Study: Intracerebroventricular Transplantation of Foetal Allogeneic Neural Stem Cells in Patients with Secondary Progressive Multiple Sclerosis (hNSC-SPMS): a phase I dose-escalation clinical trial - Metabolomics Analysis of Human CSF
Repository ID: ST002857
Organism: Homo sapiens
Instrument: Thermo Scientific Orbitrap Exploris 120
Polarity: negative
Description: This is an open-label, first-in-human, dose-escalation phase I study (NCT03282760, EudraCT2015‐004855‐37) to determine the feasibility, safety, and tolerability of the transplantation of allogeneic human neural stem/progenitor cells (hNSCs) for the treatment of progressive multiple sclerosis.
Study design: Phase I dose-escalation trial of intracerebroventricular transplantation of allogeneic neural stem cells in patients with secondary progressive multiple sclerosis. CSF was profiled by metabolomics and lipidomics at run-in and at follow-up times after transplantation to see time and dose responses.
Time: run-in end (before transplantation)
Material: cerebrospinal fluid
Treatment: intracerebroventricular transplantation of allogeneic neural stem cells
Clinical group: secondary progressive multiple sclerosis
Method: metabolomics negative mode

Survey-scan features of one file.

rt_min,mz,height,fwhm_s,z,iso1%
3.68,721.147,1.9e5,2,-,-
3.68,683.172,1.8e5,2,-,-
3.68,842.591,1.7e5,3,-,-
3.68,595.118,1.7e5,2,-,-
3.68,465.110,1.6e5,4,-,-
3.68,167.837,1.5e5,2,-,-
3.68,580.162,1.2e6,3,-,-
3.68,151.006,7.9e5,2,-,-
3.68,573.127,4.7e5,3,-,-
3.68,227.059,3.3e5,2,-,-
3.68,520.394,1.7e5,4,-,-
3.68,443.242,1.5e5,6,-,-
3.69,581.158,8.9e5,4,1,35
3.69,275.054,5.9e5,3,-,-
3.69,317.072,5.0e5,4,-,-
3.69,365.164,4.9e5,8,-,-
3.69,800.197,4.6e5,4,1,81
3.69,211.046,3.2e5,3,-,-
3.69,132.900,3.0e5,2,-,-
3.69,781.094,2.7e5,2,-,-
3.69,136.863,2.4e5,5,-,-
3.69,137.892,2.3e5,3,-,-
3.69,127.897,2.2e5,12,-,-
3.69,112.955,2.1e5,5,-,-
3.69,819.595,1.7e5,4,-,-
3.69,221.067,1.6e5,6,-,-
3.69,501.088,1.3e5,2,-,-
3.69,298.046,1.5e6,4,1,11
3.69,807.193,1.4e6,5,-,-
3.69,242.060,1.4e6,3,-,-
3.69,299.044,1.0e6,4,-,-
3.69,299.099,7.3e5,6,-,-
3.69,167.045,6.2e5,4,-,-
3.69,135.895,5.3e5,3,-,-
3.69,242.063,4.4e5,2,-,-
3.69,167.040,4.3e5,3,-,-
3.69,521.083,4.2e5,5,1,33
3.69,150.013,4.0e5,4,-,-
3.69,321.063,3.7e5,4,-,-
3.69,169.034,2.1e5,4,-,-
3.69,783.091,1.8e5,2,-,-
3.69,577.163,1.7e5,2,-,-
3.69,82.954,1.7e5,6,-,-
3.69,846.203,1.6e5,5,-,-
3.69,163.040,1.0e5,2,-,-
3.70,159.939,1.5e6,11,-,-
3.70,136.892,1.3e6,5,-,-
3.70,74.991,7.0e5,3,-,-
3.70,277.051,3.0e5,4,-,-
3.70,74.990,2.6e5,4,-,-
3.70,947.201,1.8e5,8,-,-
3.70,809.194,1.5e5,5,-,-
3.70,99.926,6.9e5,9,-,-
3.70,156.945,6.6e5,5,-,-
3.70,92.022,5.4e5,3,-,-
3.70,87.009,4.9e5,8,-,-
3.70,160.937,4.3e5,8,-,-
3.70,419.151,2.8e5,5,-,-
3.70,173.025,2.0e5,3,-,-
3.71,314.083,1.5e6,4,-,-
3.71,150.009,1.2e6,4,-,-
3.71,226.025,1.1e6,3,-,-
3.71,243.053,8.8e5,3,-,-
3.71,389.094,5.1e5,4,-,-
3.71,226.062,4.7e5,3,-,-
3.71,447.064,3.5e5,6,-,-
3.71,243.060,2.4e5,4,-,-
3.71,847.202,1.9e5,3,-,-
3.71,300.043,1.7e5,5,-,-
3.71,574.126,1.7e5,3,-,-
3.71,523.081,1.5e5,2,-,-
3.71,373.045,6.5e5,6,-,-
3.71,80.917,5.4e5,12,-,-
3.71,808.193,5.3e5,4,-,-
3.71,299.026,4.9e5,3,-,-
3.71,298.051,3.6e5,3,-,-
3.71,746.118,2.7e5,2,1,65
3.71,92.025,2.5e5,2,-,-
3.71,953.122,2.5e5,3,-,-
3.71,576.161,2.4e5,4,-,-
3.71,247.044,2.4e5,4,-,-
3.71,371.066,2.0e5,3,-,-
3.71,375.042,1.8e5,3,-,-
3.72,677.105,2.7e5,1,-,-
3.72,159.943,2.7e5,4,-,-
3.72,523.062,4.5e5,2,-,-
3.72,285.065,2.2e5,4,-,-
3.72,107.923,1.5e5,2,-,-
3.73,748.148,1.2e6,2,1,70
3.73,655.068,2.0e5,4,-,-
3.73,879.086,9.1e5,2,-,-
3.73,880.086,8.8e5,2,1,68
3.73,669.140,6.7e5,3,1,51
3.73,761.149,5.2e5,2,1,47
3.73,655.123,4.8e5,3,-,-
3.73,824.145,4.6e5,2,-,-
3.73,825.145,4.1e5,2,1,71
3.73,656.124,3.4e5,2,1,61
3.73,745.117,3.3e5,3,-,-
3.73,641.107,2.1e5,3,-,-
3.73,731.121,2.1e5,3,-,-
3.73,728.122,2.0e5,2,-,-
3.73,858.093,1.8e5,2,-,-
3.73,525.059,1.8e5,1,-,-
3.73,163.040,1.4e5,3,-,-
3.73,527.088,1.3e5,1,-,-
3.73,747.136,5.4e5,2,-,-
3.73,581.049,2.7e5,1,-,-
3.73,648.128,1.5e5,3,-,-
3.73,256.846,1.3e5,3,-,-
3.73,474.388,1.3e5,4,-,-
3.74,509.065,1.3e5,3,-,-
3.74,581.104,1.1e5,2,-,-
3.74,581.141,4.2e5,2,1,42
3.74,248.080,3.4e5,4,-,-
3.74,207.106,2.1e5,5,-,-
3.74,877.509,1.8e5,2,-,-
3.74,218.852,1.3e5,1,-,-
3.74,411.170,1.1e5,3,-,-
3.74,653.089,1.1e5,2,-,-
3.75,507.122,1.1e6,5,1,47
3.75,821.116,9.2e5,2,1,52
3.75,893.156,6.4e5,4,1,69
3.75,803.106,5.7e5,2,1,70
3.75,403.306,5.1e5,5,1,33
3.75,285.083,4.1e5,3,-,-
3.75,951.234,3.9e5,4,-,-
3.75,952.235,3.8e5,5,1,91
3.75,366.268,3.0e5,3,-,-
3.75,857.093,3.0e5,3,-,-
3.75,425.185,2.8e5,7,-,-
3.75,859.091,2.8e5,2,1,84
3.75,579.357,2.0e5,2,-,-
3.75,729.178,2.0e5,2,1,41
3.75,753.102,1.8e5,2,1,49
3.75,955.122,1.8e5,4,-,-
3.75,817.158,1.4e5,3,-,-
3.75,733.064,1.2e5,2,-,-
3.75,407.265,1.2e5,2,-,-
3.75,175.061,1.1e5,2,-,-
3.75,88.004,1.3e6,2,-,-
3.75,594.123,3.7e5,5,-,-
3.75,114.936,2.3e5,2,-,-
3.75,343.171,1.9e5,2,-,-
3.75,140.986,1.6e5,3,-,-
3.75,954.124,1.6e5,4,-,-
3.75,374.045,1.5e5,5,-,-
3.75,900.506,1.3e5,2,-,-
3.75,119.933,1.3e5,2,-,-
3.75,171.066,1.2e5,2,-,-
3.75,136.863,1.2e5,3,-,-
3.75,372.294,1.2e5,2,-,-
3.75,819.137,1.0e5,2,-,-
3.75,607.202,1.0e5,2,-,-
3.75,269.249,9.0e4,3,-,-
3.76,128.035,9.3e5,1,-,-
3.76,874.490,3.7e5,3,1,55
3.76,593.373,3.3e5,8,1,43
3.76,876.507,2.8e5,3,-,-
3.76,103.004,2.4e5,3,-,-
3.76,240.081,2.1e5,3,-,-
3.76,393.278,1.9e5,2,-,-
3.76,535.099,1.6e5,3,-,-
3.76,371.138,1.6e5,2,-,-
3.76,121.030,1.5e5,6,-,-
3.76,512.362,1.1e5,3,-,-
3.76,658.157,1.0e5,3,-,-
3.76,185.043,9.9e4,2,-,-
3.76,285.065,9.7e4,3,-,-
3.76,305.197,1.4e6,3,1,16
3.76,221.121,1.3e6,4,1,11
3.76,103.040,1.1e6,4,-,-
3.76,155.002,9.7e5,2,-,-
3.76,473.385,5.4e5,2,-,-
3.76,417.340,5.0e5,2,1,28
3.76,117.019,3.1e5,2,-,-
3.76,281.249,2.4e5,12,-,-
3.76,94.981,2.1e5,2,-,-
3.76,329.288,2.0e5,2,-,-
3.76,179.035,2.0e5,2,-,-
3.76,700.528,1.8e5,1,-,-
3.76,670.121,1.7e5,4,-,-
3.76,519.104,1.6e5,3,1,51
3.76,617.482,1.6e5,3,-,-
3.76,341.109,1.5e5,2,-,-
3.76,743.194,1.3e5,2,-,-
3.76,237.098,1.2e5,2,-,-
3.76,443.242,1.2e5,3,-,-
3.76,173.045,1.0e5,2,-,-
3.76,898.579,9.2e4,2,-,-
3.76,522.083,9.1e4,2,-,-
3.76,744.554,9.0e4,2,-,-
3.76,231.087,8.4e4,2,-,-
3.76,563.417,8.3e4,2,-,-
3.76,72.993,8.2e4,2,-,-
3.76,282.252,8.2e4,2,-,-
3.76,465.110,7.5e4,4,-,-
3.76,287.994,7.3e4,2,-,-
3.76,789.613,7.1e4,4,-,-
3.77,830.592,1.3e6,3,1,50
